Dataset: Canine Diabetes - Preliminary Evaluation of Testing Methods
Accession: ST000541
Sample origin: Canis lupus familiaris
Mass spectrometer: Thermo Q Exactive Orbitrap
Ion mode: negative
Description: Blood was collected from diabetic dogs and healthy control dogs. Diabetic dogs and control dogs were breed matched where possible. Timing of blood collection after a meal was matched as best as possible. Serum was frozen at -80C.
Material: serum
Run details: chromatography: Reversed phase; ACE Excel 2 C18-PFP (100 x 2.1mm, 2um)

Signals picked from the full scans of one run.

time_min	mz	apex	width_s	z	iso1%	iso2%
1.11	152.9860	7.5e4	2	-	-	-
1.12	72.9925	6.2e5	47	-	-	-
1.12	181.0175	3.2e5	2	-	-	-
1.12	250.9863	5.7e5	2	1	11	-
1.12	239.0770	2.4e5	2	-	-	-
1.12	328.9635	1.3e5	2	-	-	-
1.12	174.0770	1.1e5	3	-	-	-
1.12	351.0907	8.1e4	2	-	-	-
1.13	248.9927	3.1e5	2	-	-	-
1.13	163.0611	2.1e5	2	-	-	-
1.13	193.0174	1.2e5	2	-	-	-
1.13	246.0664	1.1e5	2	-	-	-
1.13	293.0488	1.0e5	3	-	-	-
1.13	147.0270	7.7e4	2	-	-	-
1.13	247.0628	4.1e5	2	1	9	-
1.13	233.0276	3.9e5	2	1	9	-
1.13	248.9603	1.3e5	2	-	-	-
1.13	255.0097	1.3e5	2	-	-	-
1.13	226.9782	1.1e5	2	-	-	-
1.13	266.9450	8.6e4	5	-	-	-
1.13	281.0332	8.5e4	2	-	-	-
1.13	231.0120	5.3e5	2	1	10	4
1.13	176.9935	3.3e5	2	-	-	-
1.13	222.9356	1.5e5	13	-	-	-
1.13	292.9826	1.2e5	2	-	-	-
1.13	238.9839	1.2e5	2	-	-	-
1.13	336.9724	1.1e5	1	-	-	-
1.13	178.9907	9.9e4	2	-	-	-
1.13	222.9461	7.9e4	12	-	-	-
1.14	115.0400	3.7e5	13	1	6	-
1.14	261.0590	2.5e5	2	1	12	-
1.14	305.0988	1.2e5	2	-	-	-
1.14	130.0509	9.9e4	5	-	-	-
1.14	178.8839	8.4e4	5	-	-	-
1.14	275.0383	7.7e4	3	-	-	-
1.14	89.0750	1.3e5	1	-	-	-
1.14	191.0493	9.1e4	2	-	-	-
1.14	194.9273	8.2e4	12	-	-	-
1.14	283.0909	7.9e4	2	-	-	-
1.15	169.0618	3.9e5	3	1	8	-
1.15	88.9650	2.0e5	13	-	-	-
1.15	111.0199	1.1e5	3	-	-	-
1.15	203.0672	1.2e5	3	-	-	-
1.15	155.0098	2.1e5	3	-	-	-
1.15	89.0095	2.1e5	23	-	-	-
1.16	198.9363	8.8e4	2	-	-	-
1.17	217.0523	1.8e5	1	-	-	-
1.17	231.0484	1.3e5	1	-	-	-
1.17	236.0597	1.4e5	2	-	-	-
1.17	74.0241	2.0e5	3	-	-	-
1.17	161.0091	1.5e5	4	-	-	-
1.18	88.9354	5.3e5	1	-	-	-
1.18	89.1114	5.3e5	1	-	-	-
1.18	235.0390	2.7e5	2	-	-	-
1.18	192.0336	2.5e5	2	-	-	-
1.18	203.1036	2.3e5	1	-	-	-
1.18	258.0958	1.5e5	1	-	-	-
1.18	88.9657	2.4e5	4	-	-	-
1.18	368.1194	2.1e5	1	-	-	-
1.18	88.9374	2.8e5	1	-	-	-
1.18	188.0928	2.4e5	2	-	-	-
1.18	89.0762	1.2e5	2	-	-	-
1.18	88.9015	9.1e4	1	-	-	-
1.18	224.9991	1.5e5	5	-	-	-
1.19	208.9737	3.9e5	5	-	-	-
1.19	306.9981	2.3e5	5	-	-	-
1.19	232.9389	2.2e5	5	-	-	-
1.19	270.9438	1.0e5	5	-	-	-
1.19	202.9779	9.9e4	5	-	-	-
1.19	208.9831	8.4e4	5	-	-	-
1.19	148.9799	2.7e5	5	-	-	-
1.19	306.9616	2.1e5	5	-	-	-
1.19	269.0254	1.7e5	5	-	-	-
1.19	197.8078	7.5e4	1	-	-	-
1.19	103.0146	1.4e5	77	-	-	-
1.20	232.9749	3.8e5	6	-	-	-
1.20	148.0250	9.9e4	1	-	-	-
1.20	158.0151	8.2e4	6	-	-	-
1.20	228.0488	1.6e5	3	-	-	-
1.20	330.9956	1.4e5	3	-	-	-
1.20	262.9719	3.9e5	6	-	-	-
1.20	278.9805	1.2e5	5	-	-	-
1.20	178.9202	9.8e4	3	-	-	-
1.21	129.0167	5.1e5	5	-	-	-
1.21	210.0439	1.7e5	3	-	-	-
1.21	115.0036	1.5e5	4	-	-	-
1.21	253.0938	1.4e5	2	-	-	-
1.21	267.0720	9.8e4	3	-	-	-
1.21	313.0041	9.0e4	3	-	-	-
1.21	96.9691	5.3e5	82	-	-	-
1.21	269.0877	3.2e5	5	-	-	-
1.21	203.1036	2.5e5	2	-	-	-
1.21	125.0011	2.1e5	4	-	-	-
1.21	173.0928	1.9e5	1	-	-	-
1.21	251.0771	1.9e5	4	-	-	-
1.21	126.9980	8.6e4	2	-	-	-
1.21	228.9964	7.6e4	2	-	-	-
1.21	177.0404	5.7e5	2	1	5	-
1.21	221.0777	5.0e5	2	-	-	-
1.21	203.0140	3.0e5	5	-	-	-
1.21	244.9913	2.7e5	2	-	-	-
1.21	264.9655	2.5e5	2	-	-	-
1.21	221.0121	2.3e5	2	-	-	-
1.21	188.9491	2.3e5	6	-	-	-
1.21	115.0205	2.3e5	4	-	-	-
1.21	295.1409	2.0e5	1	-	-	-
1.21	100.9878	1.9e5	15	-	-	-
1.21	220.9757	1.7e5	4	-	-	-
1.21	128.0353	1.2e5	5	-	-	-
1.21	167.0228	1.2e5	1	-	-	-
1.21	144.0301	1.1e5	3	-	-	-
1.21	92.0249	8.4e4	4	-	-	-
1.21	231.0314	7.3e4	1	-	-	-
1.21	268.9899	7.2e4	2	-	-	-
1.22	88.0402	4.9e5	1	-	-	-
1.22	117.0193	4.8e5	3	-	-	-
1.22	307.0345	4.0e5	4	-	-	-
1.22	71.0132	2.8e5	4	-	-	-
1.22	178.9940	2.2e5	5	-	-	-
1.22	243.0595	1.8e5	1	-	-	-
1.22	234.0804	1.7e5	2	-	-	-
1.22	98.0244	1.3e5	90	-	-	-
1.22	148.0073	1.2e5	1	-	-	-
1.22	268.9777	9.5e4	4	-	-	-
1.22	375.0219	9.3e4	5	-	-	-
1.22	350.9519	8.4e4	2	-	-	-
1.22	385.1362	8.1e4	1	-	-	-
1.22	368.1196	6.3e5	2	1	18	-
1.22	163.0612	2.2e5	1	-	-	-
1.22	164.0385	1.8e5	1	-	-	-
1.22	210.0882	1.7e5	1	-	-	-
1.22	188.0561	1.4e5	1	-	-	-
1.22	390.1382	1.2e5	1	-	-	-
1.22	390.1014	1.1e5	1	-	-	-
1.22	346.1117	1.0e5	2	-	-	-
1.22	93.0076	9.4e4	39	-	-	-
1.22	254.0338	9.2e4	1	-	-	-
1.22	88.0119	8.0e4	3	-	-	-
1.22	140.0023	7.2e4	1	-	-	-
1.22	217.0826	2.0e5	1	-	-	-
1.22	191.0196	1.5e5	3	-	-	-
1.22	314.1011	1.5e5	2	-	-	-
1.22	376.0911	1.1e5	1	-	-	-
1.23	324.0934	2.7e5	2	-	-	-
1.23	234.1346	1.7e5	1	-	-	-
1.23	216.0875	1.9e5	2	-	-	-
1.23	145.0142	1.8e5	4	-	-	-
1.23	273.1456	1.3e5	1	-	-	-
1.23	173.0091	9.4e4	2	-	-	-
1.24	244.1300	7.3e4	2	-	-	-
1.24	130.0146	1.7e5	21	-	-	-
1.24	174.0883	7.7e4	2	-	-	-
1.24	286.1156	7.2e4	2	-	-	-
1.24	218.9821	5.1e5	7	1	8	-
1.24	178.0543	4.9e5	2	-	-	-
1.24	208.9535	9.7e4	3	-	-	-
1.25	164.8360	2.3e5	17	-	-	-
1.25	88.8991	9.0e4	3	-	-	-
1.25	89.0753	1.0e5	4	-	-	-
1.25	91.0281	1.1e5	2	-	-	-
1.25	299.0857	7.2e4	2	-	-	-
1.26	165.0226	3.0e5	3	1	8	-
1.27	277.0675	2.7e5	3	1	13	-
1.27	88.9662	1.8e5	4	-	-	-
1.27	133.0507	1.4e5	2	-	-	-
1.27	92.0067	1.9e5	65	-	-	-
1.27	299.0496	1.2e5	2	-	-	-
1.29	90.0272	1.8e5	4	-	-	-
1.30	88.0037	2.8e5	44	-	-	-
1.30	100.9879	1.1e5	2	-	-	-
1.31	178.0543	4.6e5	3	-	-	-
1.31	255.8221	1.1e5	6	-	-	-
1.31	197.8079	2.4e5	6	-	-	-
1.31	195.8109	1.7e5	6	-	-	-
1.31	199.8050	1.2e5	6	-	-	-
1.31	257.8191	1.0e5	6	-	-	-
1.31	221.0302	3.1e5	4	1	10	-
1.31	117.0193	2.6e5	7	1	7	-
1.31	311.0255	9.0e4	4	-	-	-
1.32	163.0248	9.0e4	6	-	-	-
1.32	146.0459	1.6e5	4	-	-	-
1.32	295.1410	1.1e5	4	1	18	-
1.33	351.0567	3.2e5	4	1	14	-
1.33	190.9284	2.8e5	43	-	-	-
1.33	252.0546	1.1e5	3	1	19	-
1.34	180.0336	1.4e5	5	-	-	-
1.34	335.0733	1.3e5	3	-	-	-
1.35	291.0834	3.3e5	3	-	-	-
1.35	102.9566	2.4e5	33	-	-	-
1.35	245.0778	2.4e5	3	1	10	-
1.35	111.0199	6.4e5	3	1	5	-
1.35	169.0177	8.9e4	5	-	-	-
1.37	281.0544	2.5e5	3	1	10	36
1.37	144.0302	1.2e5	6	-	-	-
1.38	178.8840	1.1e5	19	-	-	-
1.39	132.9950	1.5e5	5	-	-	-
1.39	321.9913	1.0e5	3	-	-	-
1.39	260.0207	9.1e4	4	-	-	-
1.39	216.0310	6.5e5	3	1	7	5
1.39	278.0014	2.9e5	3	1	9	7
1.39	164.0387	1.9e5	9	-	-	-
1.39	293.9740	1.1e5	4	-	-	-
1.39	210.9721	1.1e5	4	-	-	-
1.39	117.0557	1.1e5	42	-	-	-
1.40	97.0039	8.9e4	4	-	-	-
1.40	100.9879	1.5e5	7	-	-	-
1.41	129.0194	5.8e5	5	1	7	-
1.41	174.0407	5.3e5	4	-	-	-
1.41	311.0496	1.4e5	3	-	-	-
1.41	85.0290	8.6e4	7	-	-	-
1.41	133.0507	2.4e5	4	-	-	-
1.41	341.0284	1.3e5	3	1	15	-
1.41	153.0304	1.1e5	3	-	-	-
1.42	355.0393	8.0e4	3	1	14	-
1.43	223.0757	2.2e5	4	1	10	7
1.43	71.0131	8.7e4	6	-	-	-
1.44	240.9278	1.0e5	31	-	-	-
1.45	204.0876	4.2e5	4	-	-	-
1.46	222.9467	8.2e4	18	-	-	-
1.46	89.0751	1.4e5	5	-	-	-
1.46	88.9015	8.4e4	1	-	-	-
1.47	195.8109	1.7e5	4	-	-	-
1.47	199.8049	9.8e4	4	-	-	-
1.48	146.9386	2.1e5	42	-	-	-
1.48	89.0098	2.1e5	18	-	-	-
1.48	197.8079	2.2e5	4	-	-	-
1.48	257.8190	1.2e5	4	-	-	-
1.48	255.8220	1.2e5	4	-	-	-
1.49	88.8992	1.4e5	2	-	-	-
1.49	204.9796	1.2e5	18	-	-	-
1.49	124.0075	7.6e4	3	-	-	-
1.50	146.9612	2.4e5	60	-	-	-
1.50	298.9168	2.6e5	18	-	-	-
1.52	135.0122	7.9e4	3	-	-	-
1.52	100.9879	1.8e5	8	-	-	-
1.53	164.9272	2.3e5	30	-	-	-
1.53	166.9244	9.1e4	29	-	-	-
1.53	152.9785	1.1e5	43	-	-	-
1.53	347.0925	8.3e4	3	-	-	-
1.54	301.0678	4.7e5	3	1	13	-
1.54	376.0527	8.7e4	3	-	-	-
1.54	360.0684	8.2e4	3	-	-	-
1.54	391.0626	5.5e5	3	1	19	5
1.54	386.0816	5.5e5	3	1	16	4
1.54	591.1902	4.5e5	2	1	25	11
1.54	408.0892	2.9e5	3	1	16	-
1.54	340.0760	2.5e5	3	1	13	-
1.54	430.0714	2.5e5	3	-	-	-
1.54	416.0616	1.7e5	4	1	19	-
1.54	347.0730	1.7e5	3	1	20	-
1.54	581.1614	1.3e5	2	1	27	46
1.54	545.1847	1.1e5	2	-	-	-
1.54	256.0936	1.1e5	3	-	-	-
1.54	346.0890	5.9e5	3	-	-	-
1.54	300.0836	3.3e5	3	1	16	-
1.54	390.0789	2.9e5	4	-	-	-
1.54	316.0789	2.0e5	3	1	19	-
1.54	373.0998	7.8e4	3	-	-	-
1.55	334.0892	2.7e5	3	-	-	-
1.55	104.9536	9.4e4	31	-	-	-
1.55	180.9733	2.1e5	32	-	-	-
1.55	335.0835	1.4e5	3	1	15	-
1.55	270.0734	7.9e4	3	-	-	-
1.56	242.9434	1.9e5	21	-	-	-
1.56	210.0440	1.9e5	8	-	-	-
1.56	132.8679	1.4e5	7	-	-	-
1.56	134.8654	1.2e5	9	-	-	-
1.56	406.1468	9.9e4	3	1	22	-
1.56	399.0341	7.8e4	3	-	-	-
1.56	191.0197	7.4e4	5	-	-	-
1.56	440.1422	2.4e5	2	1	20	-
1.56	178.9774	9.2e4	21	-	-	-
1.56	202.0721	9.0e4	3	-	-	-
1.57	265.0928	1.6e5	4	1	13	-
1.57	279.0231	9.1e4	3	-	-	-
1.57	242.0783	3.7e5	3	1	10	-
1.57	80.0499	9.3e4	3	-	-	-
1.57	167.0461	5.5e5	3	1	9	-
1.57	121.0407	1.8e5	3	1	6	-
1.57	257.0416	1.2e5	3	-	-	-
1.58	288.0837	3.5e5	3	1	13	-
1.58	235.0336	1.3e5	3	-	-	-
1.58	278.0546	8.0e4	2	-	-	-
1.59	102.0557	1.3e5	4	-	-	-
1.60	160.8420	5.7e5	7	1	3	94
1.60	100.9878	1.7e5	1	-	-	-
1.60	164.8360	1.8e5	5	-	-	-
1.63	334.9207	9.3e4	33	-	-	-
1.64	257.8191	1.1e5	10	-	-	-
1.64	248.0961	1.1e5	5	-	-	-
1.66	204.9796	1.5e5	29	-	-	-
1.67	89.0096	2.2e5	9	-	-	-
1.67	116.0352	1.7e5	5	-	-	-
1.67	198.9363	1.6e5	43	-	-	-
1.68	89.0749	1.5e5	2	-	-	-
1.68	100.9879	1.5e5	6	-	-	-
1.68	199.8050	1.1e5	9	-	-	-
1.68	88.9662	2.3e5	3	-	-	-
1.68	196.8848	1.1e5	23	-	-	-
1.69	88.8992	1.3e5	2	-	-	-
1.71	195.8109	2.1e5	9	-	-	-
1.71	154.9188	1.0e5	27	-	-	-
1.71	115.0036	9.6e4	12	-	-	-
1.71	97.9592	7.1e4	19	-	-	-
1.71	93.0076	7.8e4	30	-	-	-
1.71	164.9474	4.4e5	30	-	-	-
1.71	186.9296	1.1e5	11	-	-	-
1.72	314.8973	2.6e5	24	1	9	8
1.72	226.9179	2.3e5	24	-	-	-
1.73	139.0071	3.5e5	10	1	5	-
1.73	298.9168	3.3e5	29	-	-	-
1.73	232.9744	2.3e5	28	-	-	-
1.73	186.9554	1.1e5	22	-	-	-
1.73	197.8079	2.4e5	9	-	-	-
1.73	270.9075	1.6e5	22	-	-	-
1.73	255.8220	1.1e5	10	-	-	-
1.73	98.9642	8.2e4	21	-	-	-
1.75	222.9355	1.6e5	28	-	-	-
1.75	320.9145	1.1e5	22	-	-	-
1.75	322.8694	7.3e4	14	-	-	-
1.75	98.9556	3.8e5	25	-	-	-
1.76	214.9503	1.2e5	21	-	-	-
1.76	88.9652	2.5e5	31	-	-	-
1.77	216.9093	3.7e5	17	-	-	-
1.77	196.0226	6.0e5	5	-	-	-
1.77	83.0246	4.6e5	4	-	-	-
1.77	256.0938	1.2e5	3	-	-	-
1.77	89.0749	1.1e5	4	-	-	-
1.77	150.0170	9.4e4	4	-	-	-
1.78	206.0491	2.0e5	4	-	-	-
1.78	87.0450	8.6e4	3	-	-	-
1.78	194.9274	5.2e5	16	-	-	-
1.78	166.0133	4.5e5	3	-	-	-
1.78	247.9843	2.7e5	5	1	5	-
1.78	235.0083	1.8e5	4	1	15	-
1.78	168.0179	1.8e5	3	-	-	-
1.78	185.9939	1.5e5	5	-	-	-
1.78	279.0595	1.1e5	3	-	-	-
1.78	126.0198	1.1e5	4	-	-	-
1.78	318.0453	1.1e5	3	1	13	-
1.78	290.8739	1.0e5	5	-	-	-
1.78	296.9787	9.6e4	4	-	-	-
1.78	296.0633	8.4e4	2	-	-	-
1.79	335.0493	6.5e5	2	1	11	-
1.79	240.0124	3.5e5	5	-	-	-
1.79	236.9321	8.1e4	21	-	-	-
1.79	278.9982	4.8e5	3	1	8	-
1.79	257.9932	1.9e5	5	-	-	-
1.79	384.9587	9.4e4	3	1	9	-
1.79	345.9727	7.6e4	4	-	-	-
1.79	286.9700	2.4e5	3	-	-	-
1.79	285.0112	1.4e5	3	1	9	-
1.79	301.9829	9.0e4	5	-	-	-
1.79	303.0217	7.5e4	3	-	-	-
1.80	288.8767	1.2e5	5	-	-	-
1.80	265.9918	7.1e4	3	-	-	-
1.81	292.0787	1.3e5	3	1	8	-
1.82	88.9000	9.6e4	3	-	-	-
1.82	196.9211	9.0e4	28	-	-	-
1.83	71.0132	1.0e5	5	-	-	-
1.84	288.1200	8.1e4	3	1	15	-
1.84	197.8079	2.3e5	8	-	-	-
1.84	195.8109	2.0e5	7	-	-	-
1.85	100.9878	1.5e5	9	-	-	-
1.85	199.8050	1.0e5	8	-	-	-
1.87	192.0230	1.4e5	5	-	-	-
1.87	166.0508	1.0e5	3	-	-	-
1.88	89.0748	1.1e5	1	-	-	-
1.88	197.0397	2.2e5	5	-	-	-
1.88	100.9879	1.5e5	3	-	-	-
1.88	88.8995	1.1e5	2	-	-	-
1.88	111.0087	7.2e4	5	-	-	-
1.89	302.9969	7.9e4	5	-	-	-
1.92	151.0070	2.7e5	3	1	3	4
1.93	100.9879	1.5e5	6	-	-	-
1.94	137.0356	2.1e5	3	1	11	-
1.94	139.0513	9.8e4	2	-	-	-
1.94	183.0410	1.3e5	3	-	-	-
1.96	116.0352	8.3e4	4	-	-	-
1.97	173.0455	9.9e4	6	-	-	-
1.98	181.0367	4.0e5	3	1	7	-
1.98	180.9126	1.5e5	8	-	-	-
1.98	137.0469	1.2e5	3	-	-	-
1.98	271.0317	8.2e4	3	-	-	-
1.98	118.9420	4.0e5	29	-	-	-
1.98	199.0288	3.2e5	4	1	9	-
1.98	171.0080	9.4e4	3	-	-	-
1.98	136.0283	9.2e4	3	-	-	-
1.99	216.9300	2.2e5	9	-	-	-
1.99	169.0118	1.6e5	5	-	-	-
1.99	200.9497	1.1e5	5	-	-	-
1.99	210.9725	1.0e5	7	-	-	-
1.99	137.0584	3.2e5	4	1	9	-
1.99	215.0013	1.0e5	4	-	-	-
1.99	240.9105	7.4e4	30	-	-	-
1.99	172.9404	5.3e5	7	-	-	-
2.00	178.9575	1.3e5	9	-	-	-
2.00	254.9798	8.4e4	6	-	-	-
2.00	89.0750	1.5e5	3	-	-	-
2.00	94.9803	8.3e4	6	-	-	-
